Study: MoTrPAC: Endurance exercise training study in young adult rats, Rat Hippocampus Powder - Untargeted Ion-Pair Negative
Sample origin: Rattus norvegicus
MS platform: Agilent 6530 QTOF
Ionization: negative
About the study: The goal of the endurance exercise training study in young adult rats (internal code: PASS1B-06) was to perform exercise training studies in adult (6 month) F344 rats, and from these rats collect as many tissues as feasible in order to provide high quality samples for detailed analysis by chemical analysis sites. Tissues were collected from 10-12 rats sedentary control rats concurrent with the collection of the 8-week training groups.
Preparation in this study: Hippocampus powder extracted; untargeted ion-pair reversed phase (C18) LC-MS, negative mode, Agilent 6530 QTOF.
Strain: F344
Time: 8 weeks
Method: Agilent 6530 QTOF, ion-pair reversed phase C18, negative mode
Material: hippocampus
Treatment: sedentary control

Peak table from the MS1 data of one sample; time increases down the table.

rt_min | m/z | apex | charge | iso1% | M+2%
5.95 | 737.743 | 2.1e3 | - | - | -
5.95 | 790.655 | 1.7e3 | - | - | -
5.95 | 778.024 | 1.7e3 | - | - | -
5.95 | 343.020 | 1.5e3 | - | - | -
5.97 | 510.860 | 2.7e3 | - | - | -
5.97 | 608.836 | 1.8e3 | - | - | -
5.99 | 314.906 | 4.2e3 | - | - | -
5.99 | 618.162 | 3.8e3 | - | - | -
5.99 | 716.137 | 2.6e3 | 1 | 22 | -
5.99 | 590.094 | 1.7e3 | - | - | -
5.99 | 388.066 | 1.3e3 | - | - | -
5.99 | 642.128 | 1.0e3 | - | - | -
6.00 | 428.848 | 2.6e3 | - | - | -
6.00 | 216.928 | 2.0e3 | - | - | -
6.00 | 934.075 | 1.1e3 | - | - | -
6.02 | 836.096 | 1.6e3 | - | - | -
6.02 | 388.064 | 1.4e3 | - | - | -
6.02 | 897.980 | 1.1e3 | - | - | -
6.04 | 728.794 | 2.3e3 | - | - | -
6.04 | 1017.955 | 1.1e3 | - | - | -
6.05 | 842.737 | 4.4e3 | - | - | -
6.05 | 956.975 | 3.9e3 | - | - | -
6.05 | 962.694 | 1.9e3 | - | - | -
6.05 | 956.678 | 1.3e3 | - | - | -
6.05 | 762.731 | 1.1e3 | - | - | -
6.07 | 957.970 | 4.5e3 | - | - | -
6.07 | 611.144 | 1.6e3 | - | - | -
6.09 | 646.784 | 3.8e3 | - | - | -
6.09 | 434.864 | 2.5e3 | - | - | -
6.09 | 750.777 | 2.2e3 | - | - | -
6.10 | 864.718 | 2.7e3 | - | - | -
6.10 | 848.752 | 1.6e3 | - | - | -
6.10 | 652.799 | 1.6e3 | - | - | -
6.10 | 548.808 | 1.4e3 | - | - | -
6.10 | 858.702 | 1.2e3 | - | - | -
6.10 | 554.822 | 1.0e3 | - | - | -
6.14 | 124.992 | 1.8e3 | - | - | -
6.14 | 132.900 | 1.1e3 | - | - | -
6.14 | 766.741 | 1.0e3 | - | - | -
6.15 | 336.887 | 1.1e3 | - | - | -
6.17 | 135.895 | 2.5e3 | - | - | -
6.19 | 808.837 | 2.0e3 | - | - | -
6.19 | 688.876 | 1.7e3 | - | - | -
6.19 | 590.901 | 1.3e3 | - | - | -
6.19 | 792.870 | 1.2e3 | - | - | -
6.19 | 906.811 | 1.1e3 | - | - | -
6.19 | 456.011 | 1.1e3 | - | - | -
6.20 | 694.894 | 3.0e3 | - | - | -
6.20 | 574.936 | 2.9e3 | - | - | -
6.20 | 476.959 | 2.8e3 | - | - | -
6.20 | 716.875 | 1.3e3 | - | - | -
6.20 | 912.830 | 1.1e3 | - | - | -
6.20 | 710.858 | 1.0e3 | - | - | -
6.22 | 758.970 | 4.1e3 | 1 | 19 | -
6.22 | 856.947 | 4.1e3 | 1 | 17 | -
6.22 | 736.987 | 3.7e3 | 1 | 27 | -
6.22 | 596.917 | 2.0e3 | - | - | -
6.22 | 850.930 | 2.0e3 | 1 | 18 | -
6.22 | 878.931 | 1.9e3 | 1 | 30 | -
6.22 | 378.982 | 1.9e3 | - | - | -
6.22 | 970.890 | 1.7e3 | 1 | 35 | -
6.22 | 814.853 | 1.6e3 | - | - | -
6.22 | 153.869 | 1.5e3 | - | - | -
6.22 | 1068.865 | 1.2e3 | - | - | -
6.22 | 954.923 | 1.0e3 | - | - | -
6.22 | 1154.924 | 1.0e3 | - | - | -
6.22 | 1090.848 | 1.0e3 | - | - | -
6.24 | 779.082 | 4.1e3 | 1 | 24 | -
6.24 | 356.999 | 2.7e3 | - | - | -
6.24 | 899.040 | 2.5e3 | 1 | 30 | -
6.24 | 976.904 | 2.1e3 | - | - | -
6.24 | 752.953 | 1.7e3 | - | - | -
6.24 | 1040.981 | 1.6e3 | - | - | -
6.24 | 1034.965 | 1.4e3 | 1 | 52 | -
6.24 | 823.046 | 1.4e3 | - | - | -
6.24 | 1074.881 | 1.1e3 | - | - | -
6.25 | 541.035 | 4.3e3 | 1 | 19 | -
6.25 | 921.022 | 3.6e3 | 1 | 31 | -
6.25 | 1018.998 | 2.9e3 | 1 | 33 | -
6.25 | 1181.051 | 2.3e3 | - | - | -
6.25 | 958.974 | 1.4e3 | - | - | -
6.25 | 1138.958 | 1.2e3 | - | - | -
6.27 | 1083.075 | 2.7e3 | 1 | 32 | -
6.27 | 660.992 | 1.7e3 | - | - | -
6.27 | 1132.941 | 1.5e3 | 1 | 39 | -
6.29 | 1175.034 | 1.4e3 | - | - | -
6.30 | 1012.981 | 1.8e3 | - | - | -
6.30 | 654.977 | 1.3e3 | - | - | -
6.30 | 915.006 | 1.2e3 | 1 | 34 | -
6.34 | 195.810 | 1.3e3 | - | - | -
6.34 | 640.014 | 1.2e3 | 1 | 55 | -
6.35 | 197.808 | 2.0e3 | - | - | -
6.37 | 780.952 | 1.1e3 | - | - | -
6.37 | 196.895 | 1.0e3 | - | - | -
6.42 | 243.968 | 1.2e3 | - | - | -
6.52 | 489.042 | 2.4e3 | - | - | -
6.52 | 609.003 | 1.1e3 | - | - | -
6.54 | 1011.029 | 3.2e3 | - | - | -
6.55 | 419.049 | 3.1e3 | - | - | -
6.55 | 549.063 | 2.7e3 | - | - | -
6.55 | 406.318 | 2.2e3 | 1 | 25 | -
6.55 | 531.063 | 1.7e3 | - | - | -
6.55 | 328.938 | 1.0e3 | - | - | -
6.57 | 579.074 | 2.4e3 | 1 | 34 | -
6.57 | 525.071 | 1.8e3 | - | - | -
6.57 | 307.035 | 1.3e3 | - | - | -
6.59 | 201.038 | 1.8e3 | - | - | -
6.59 | 59.014 | 1.6e3 | - | - | -
6.60 | 371.036 | 2.3e3 | - | - | -
6.60 | 358.948 | 2.1e3 | - | - | -
6.60 | 1040.040 | 1.7e3 | - | - | -
6.60 | 389.038 | 1.6e3 | - | - | -
6.60 | 425.065 | 1.2e3 | - | - | -
6.60 | 758.969 | 1.1e3 | - | - | -
6.62 | 483.050 | 2.0e3 | - | - | -
6.62 | 601.054 | 1.4e3 | - | - | -
6.62 | 203.083 | 1.3e3 | - | - | -
6.62 | 485.094 | 1.2e3 | - | - | -
6.62 | 426.993 | 1.2e3 | - | - | -
6.62 | 191.021 | 1.2e3 | - | - | -
6.62 | 459.003 | 1.1e3 | - | - | -
6.64 | 541.036 | 2.2e3 | 1 | 25 | -
6.64 | 116.929 | 1.9e3 | - | - | -
6.64 | 130.944 | 1.2e3 | - | - | -
6.64 | 660.993 | 1.0e3 | - | - | -
6.65 | 1033.985 | 1.2e3 | - | - | -
6.65 | 289.033 | 9.9e2 | - | - | -
6.65 | 324.088 | 9.8e2 | - | - | -
6.67 | 550.994 | 1.9e3 | - | - | -
6.67 | 461.048 | 1.7e3 | - | - | -
6.69 | 453.019 | 4.2e3 | - | - | -
6.69 | 491.056 | 2.8e3 | - | - | -
6.69 | 647.014 | 2.5e3 | - | - | -
6.69 | 713.047 | 2.4e3 | - | - | -
6.69 | 938.985 | 2.0e3 | - | - | -
6.69 | 744.990 | 1.8e3 | - | - | -
6.69 | 907.042 | 1.8e3 | - | - | -
6.69 | 841.009 | 1.6e3 | - | - | -
6.69 | 932.971 | 1.5e3 | - | - | -
6.69 | 766.968 | 1.3e3 | - | - | -
6.69 | 1052.948 | 1.3e3 | - | - | -
6.69 | 437.056 | 1.1e3 | - | - | -
6.69 | 582.938 | 9.9e2 | - | - | -
6.70 | 752.995 | 2.8e3 | 1 | 27 | -
6.70 | 917.004 | 2.2e3 | - | - | -
6.70 | 1079.056 | 2.2e3 | - | - | -
6.70 | 471.000 | 1.7e3 | - | - | -
6.70 | 834.993 | 1.5e3 | - | - | -
6.70 | 664.995 | 1.4e3 | - | - | -
6.70 | 641.003 | 1.4e3 | - | - | -
6.70 | 1101.037 | 1.4e3 | - | - | -
6.70 | 1126.966 | 1.2e3 | - | - | -
6.70 | 723.006 | 1.2e3 | - | - | -
6.70 | 942.932 | 1.1e3 | - | - | -
6.72 | 1185.035 | 3.6e3 | 1 | 29 | -
6.72 | 1013.021 | 3.1e3 | - | - | -
6.72 | 1110.999 | 2.6e3 | - | - | -
6.72 | 1179.017 | 2.5e3 | 1 | 40 | 27
6.72 | 570.955 | 1.8e3 | - | - | -
6.72 | 754.952 | 1.7e3 | - | - | -
6.72 | 885.060 | 1.4e3 | - | - | -
6.72 | 813.011 | 1.3e3 | - | - | -
6.72 | 1132.975 | 1.2e3 | - | - | -
6.72 | 595.022 | 1.1e3 | - | - | -
6.72 | 936.967 | 1.1e3 | - | - | -
6.72 | 1196.996 | 9.9e2 | - | - | -
6.74 | 552.982 | 4.5e3 | - | - | -
6.74 | 724.995 | 4.2e3 | - | - | -
6.74 | 897.007 | 3.7e3 | - | - | -
6.74 | 78.960 | 3.7e3 | - | - | -
6.74 | 1112.988 | 3.4e3 | 1 | 28 | -
6.74 | 1016.967 | 3.2e3 | 1 | 35 | -
6.74 | 918.992 | 3.2e3 | 1 | 29 | -
6.74 | 1038.949 | 2.8e3 | 1 | 38 | -
6.74 | 484.959 | 2.3e3 | - | - | -
6.74 | 1075.038 | 2.2e3 | - | - | -
6.74 | 982.021 | 2.2e3 | - | - | -
6.74 | 985.022 | 2.1e3 | - | - | -
6.74 | 1136.927 | 2.0e3 | - | - | -
6.74 | 96.970 | 2.0e3 | - | - | -
6.74 | 1104.983 | 1.6e3 | 1 | 69 | -
6.74 | 401.024 | 1.6e3 | - | - | -
6.74 | 1069.021 | 1.5e3 | - | - | -
6.74 | 1001.002 | 1.5e3 | - | - | -
6.74 | 1188.976 | 1.5e3 | - | - | -
6.74 | 742.968 | 1.3e3 | - | - | -
6.74 | 1120.967 | 1.3e3 | - | - | -
6.74 | 398.940 | 1.3e3 | - | - | -
6.74 | 1130.961 | 1.2e3 | - | - | -
6.74 | 994.986 | 1.2e3 | - | - | -
6.74 | 1060.928 | 1.2e3 | - | - | -
6.74 | 748.935 | 1.1e3 | - | - | -
6.74 | 1056.920 | 1.0e3 | - | - | -
6.75 | 850.970 | 3.9e3 | 1 | 23 | 18
6.75 | 440.991 | 3.4e3 | - | - | -
6.75 | 746.979 | 3.2e3 | - | - | -
6.75 | 940.974 | 2.3e3 | - | - | -
6.75 | 1119.000 | 2.3e3 | - | - | -
6.75 | 844.954 | 2.2e3 | - | - | -
6.75 | 650.956 | 2.2e3 | - | - | -
6.75 | 1194.996 | 2.1e3 | - | - | -
6.75 | 300.049 | 2.0e3 | - | - | -
6.75 | 822.972 | 2.0e3 | - | - | -
6.75 | 1044.965 | 1.9e3 | - | - | -
6.75 | 1134.970 | 1.4e3 | - | - | -
6.75 | 1142.945 | 1.4e3 | - | - | -
6.75 | 983.001 | 1.4e3 | - | - | -
6.75 | 672.186 | 1.3e3 | - | - | -
6.75 | 478.948 | 1.3e3 | - | - | -
6.75 | 560.951 | 1.2e3 | - | - | -
6.75 | 1028.985 | 1.2e3 | - | - | -
6.75 | 685.048 | 1.1e3 | - | - | -
6.75 | 1108.978 | 1.0e3 | - | - | -
6.75 | 958.959 | 1.0e3 | - | - | -
6.75 | 960.965 | 9.9e2 | - | - | -
6.77 | 866.936 | 2.4e3 | - | - | -
6.77 | 948.945 | 1.9e3 | 1 | 43 | -
6.77 | 672.942 | 1.7e3 | - | - | -
6.77 | 580.982 | 1.6e3 | - | - | -
6.77 | 1051.948 | 1.6e3 | - | - | -
6.77 | 768.960 | 1.5e3 | - | - | -
6.77 | 666.058 | 1.5e3 | - | - | -
6.77 | 570.281 | 1.4e3 | - | - | -
6.77 | 774.974 | 1.3e3 | - | - | -
6.77 | 1037.934 | 1.3e3 | - | - | -
6.77 | 432.980 | 1.2e3 | - | - | -
6.79 | 477.015 | 2.3e3 | - | - | -
6.79 | 946.991 | 2.2e3 | - | - | -
6.79 | 268.983 | 1.7e3 | - | - | -
6.79 | 678.958 | 1.6e3 | - | - | -
6.79 | 829.992 | 1.5e3 | - | - | -
6.79 | 393.075 | 1.3e3 | - | - | -
6.79 | 341.006 | 1.3e3 | - | - | -
6.79 | 346.297 | 1.2e3 | - | - | -
6.80 | 217.083 | 1.8e3 | - | - | -
6.82 | 516.040 | 4.5e3 | - | - | -
6.82 | 760.102 | 4.4e3 | - | - | -
6.82 | 1023.133 | 4.0e3 | - | - | -
6.82 | 792.044 | 3.8e3 | - | - | -
6.82 | 1121.113 | 3.6e3 | - | - | -
6.82 | 688.056 | 3.3e3 | - | - | -
6.82 | 1039.102 | 3.1e3 | - | - | -
6.82 | 770.063 | 3.1e3 | 1 | 47 | -
6.82 | 943.081 | 2.5e3 | - | - | -
6.82 | 448.071 | 2.1e3 | - | - | -
6.82 | 965.063 | 1.8e3 | - | - | -
6.84 | 845.104 | 4.6e3 | 1 | 42 | -
6.84 | 1174.174 | 4.2e3 | 1 | 52 | -
6.84 | 895.172 | 3.5e3 | 1 | 40 | -
6.84 | 995.135 | 3.4e3 | 1 | 65 | 26
6.84 | 1170.160 | 3.0e3 | 1 | 58 | 62
6.84 | 1173.165 | 2.9e3 | - | - | -
6.84 | 1195.145 | 2.8e3 | - | - | -
6.84 | 588.088 | 2.5e3 | - | - | -
6.84 | 1192.140 | 2.5e3 | 1 | 47 | 66
6.84 | 1100.129 | 2.3e3 | 1 | 46 | -
6.84 | 580.121 | 2.0e3 | - | - | -
6.84 | 1154.189 | 2.0e3 | - | - | -
6.84 | 691.061 | 1.9e3 | - | - | -
6.84 | 534.011 | 1.4e3 | - | - | -
6.84 | 1168.157 | 1.4e3 | - | - | -
6.84 | 410.062 | 1.3e3 | - | - | -
6.84 | 988.188 | 1.2e3 | - | - | -
6.85 | 755.102 | 4.2e3 | - | - | -
6.85 | 749.086 | 3.9e3 | 1 | 33 | -
6.85 | 986.189 | 3.8e3 | - | - | -
6.85 | 1130.203 | 3.5e3 | 1 | 45 | -
6.85 | 841.094 | 2.9e3 | 1 | 42 | 54
6.85 | 666.075 | 2.2e3 | 1 | 66 | -
6.85 | 325.991 | 2.1e3 | - | - | -
6.85 | 128.036 | 2.0e3 | - | - | -
6.85 | 1084.167 | 1.8e3 | - | - | -
6.85 | 1096.126 | 1.7e3 | - | - | -
6.85 | 1056.172 | 1.7e3 | - | - | -
6.85 | 1103.749 | 1.6e3 | 2 | 140 | -
6.85 | 1055.231 | 1.6e3 | - | - | -
6.85 | 1114.739 | 1.5e3 | 2 | 205 | -
6.85 | 1148.179 | 1.4e3 | - | - | -
6.87 | 1159.790 | 4.2e3 | 2 | 118 | -
6.87 | 1114.237 | 4.1e3 | 1 | 74 | 32
6.87 | 1170.783 | 3.9e3 | 2 | 82 | -
6.87 | 1040.201 | 3.6e3 | 1 | 34 | 22
6.87 | 1037.198 | 2.8e3 | 1 | 51 | -
6.87 | 1134.261 | 2.6e3 | 1 | 61 | -
6.87 | 143.047 | 2.5e3 | - | - | -
6.87 | 1181.775 | 2.5e3 | 2 | 80 | -
6.87 | 1084.777 | 2.5e3 | 2 | 102 | -
6.87 | 1092.257 | 2.0e3 | 2 | 95 | -
6.87 | 288.067 | 1.9e3 | - | - | -
6.87 | 1189.757 | 1.7e3 | 2 | 105 | -
6.87 | 739.040 | 1.5e3 | - | - | -
6.87 | 520.098 | 1.3e3 | - | - | -
6.87 | 738.040 | 1.3e3 | - | - | -
6.87 | 962.189 | 1.2e3 | - | - | -
6.87 | 254.078 | 1.1e3 | - | - | -
6.89 | 1073.785 | 4.5e3 | - | - | -
6.89 | 191.020 | 3.5e3 | - | - | -
6.89 | 1074.289 | 2.6e3 | 1 | 97 | -
6.89 | 920.244 | 2.5e3 | - | - | -
6.89 | 1122.773 | 2.4e3 | 2 | 132 | -
6.89 | 129.020 | 2.0e3 | - | - | -
6.89 | 741.040 | 1.7e3 | - | - | -
6.89 | 1059.179 | 1.6e3 | - | - | -
6.89 | 1066.229 | 1.5e3 | 2 | 124 | -
6.89 | 228.098 | 1.3e3 | - | - | -
6.89 | 1133.211 | 1.1e3 | - | - | -
6.89 | 711.136 | 1.0e3 | - | - | -
6.89 | 785.174 | 1.0e3 | - | - | -
6.90 | 998.147 | 4.3e3 | 1 | 52 | 80
6.90 | 361.997 | 1.6e3 | - | - | -
6.90 | 160.008 | 1.5e3 | - | - | -
6.90 | 177.034 | 1.4e3 | - | - | -
6.90 | 767.065 | 9.9e2 | - | - | -
6.92 | 941.130 | 4.1e3 | 1 | 35 | 36
6.92 | 612.065 | 3.2e3 | - | - | -
6.92 | 1070.181 | 2.6e3 | 1 | 55 | -
6.92 | 1140.774 | 1.8e3 | 2 | 102 | -
6.92 | 667.129 | 1.6e3 | - | - | -
6.92 | 1054.217 | 1.6e3 | - | - | -
6.92 | 983.169 | 1.2e3 | - | - | -
6.94 | 935.112 | 1.7e3 | - | - | -
6.94 | 936.199 | 1.5e3 | - | - | -
6.94 | 1075.108 | 1.5e3 | 1 | 60 | -
6.94 | 628.032 | 1.5e3 | - | - | -
6.94 | 585.981 | 1.5e3 | - | - | -
6.94 | 314.065 | 1.3e3 | - | - | -
6.94 | 1132.122 | 1.3e3 | - | - | -
6.94 | 868.094 | 1.3e3 | - | - | -
6.94 | 1110.137 | 9.9e2 | - | - | -
6.95 | 456.018 | 3.3e3 | - | - | -
6.95 | 1092.170 | 2.5e3 | 1 | 61 | -
6.95 | 629.115 | 2.4e3 | - | - | -
6.95 | 244.961 | 2.3e3 | - | - | -
6.95 | 473.989 | 1.8e3 | - | - | -
6.95 | 1114.149 | 1.7e3 | - | - | -
6.95 | 304.983 | 1.6e3 | - | - | -
6.95 | 316.098 | 1.6e3 | - | - | -
6.95 | 803.055 | 1.5e3 | - | - | -
6.95 | 283.000 | 1.2e3 | - | - | -
6.95 | 621.149 | 1.2e3 | - | - | -
6.95 | 607.962 | 1.1e3 | - | - | -
6.97 | 680.002 | 3.5e3 | 1 | 20 | -
6.97 | 1098.180 | 2.7e3 | 1 | 57 | -
6.97 | 448.113 | 2.7e3 | - | - | -
6.97 | 1188.194 | 2.3e3 | - | - | -
6.97 | 875.091 | 2.2e3 | 1 | 33 | -
6.97 | 746.040 | 2.1e3 | - | - | -
6.97 | 1009.066 | 1.8e3 | - | - | -
6.97 | 732.023 | 1.5e3 | - | - | -
6.97 | 1143.043 | 1.4e3 | - | - | -
6.97 | 995.052 | 1.4e3 | - | - | -
6.97 | 304.981 | 1.4e3 | - | - | -
6.97 | 740.028 | 1.4e3 | - | - | -
6.97 | 861.076 | 1.3e3 | - | - | -
6.97 | 939.026 | 1.3e3 | - | - | -
6.97 | 360.087 | 1.2e3 | - | - | -
6.97 | 695.088 | 1.1e3 | - | - | -
6.97 | 665.986 | 1.0e3 | - | - | -
6.99 | 1031.990 | 4.3e3 | 1 | 28 | -
6.99 | 730.112 | 3.0e3 | 1 | 33 | -
6.99 | 785.084 | 2.8e3 | 1 | 37 | -
6.99 | 288.120 | 2.6e3 | - | - | -
6.99 | 560.010 | 2.5e3 | - | - | -
6.99 | 813.976 | 2.3e3 | - | - | -
6.99 | 957.096 | 2.1e3 | - | - | -
6.99 | 1001.070 | 2.1e3 | 1 | 44 | -
6.99 | 178.885 | 2.0e3 | - | - | -
6.99 | 701.986 | 1.9e3 | - | - | -
6.99 | 791.099 | 1.9e3 | - | - | -
6.99 | 753.181 | 1.8e3 | - | - | -
6.99 | 416.976 | 1.8e3 | - | - | -
6.99 | 947.949 | 1.8e3 | - | - | -
6.99 | 979.084 | 1.7e3 | - | - | -
6.99 | 356.952 | 1.7e3 | - | - | -
6.99 | 963.110 | 1.4e3 | - | - | -
6.99 | 799.962 | 1.3e3 | - | - | -
6.99 | 806.055 | 1.3e3 | - | - | -
6.99 | 915.047 | 1.3e3 | - | - | -
6.99 | 1134.116 | 1.1e3 | 1 | 97 | -
6.99 | 524.866 | 1.0e3 | - | - | -
6.99 | 478.000 | 9.9e2 | - | - | -
7.00 | 903.093 | 3.9e3 | 1 | 38 | -
7.00 | 1015.088 | 3.0e3 | 1 | 47 | -
7.00 | 819.993 | 2.9e3 | - | - | -
7.00 | 672.003 | 2.5e3 | - | - | -
7.00 | 634.048 | 2.3e3 | - | - | -
7.00 | 484.911 | 2.2e3 | - | - | -
7.00 | 887.144 | 2.1e3 | - | - | -
7.00 | 1031.051 | 1.8e3 | - | - | -
7.00 | 865.160 | 1.8e3 | 1 | 39 | -
7.00 | 805.979 | 1.7e3 | - | - | -
7.00 | 919.060 | 1.7e3 | - | - | -
7.00 | 880.014 | 1.6e3 | - | - | -
7.00 | 937.029 | 1.6e3 | - | - | -
7.00 | 693.989 | 1.5e3 | - | - | -
7.00 | 807.062 | 1.5e3 | - | - | -
7.00 | 835.958 | 1.4e3 | - | - | -
7.00 | 873.998 | 1.3e3 | - | - | -
7.00 | 1196.164 | 1.3e3 | - | - | -
7.00 | 1091.070 | 1.2e3 | - | - | -
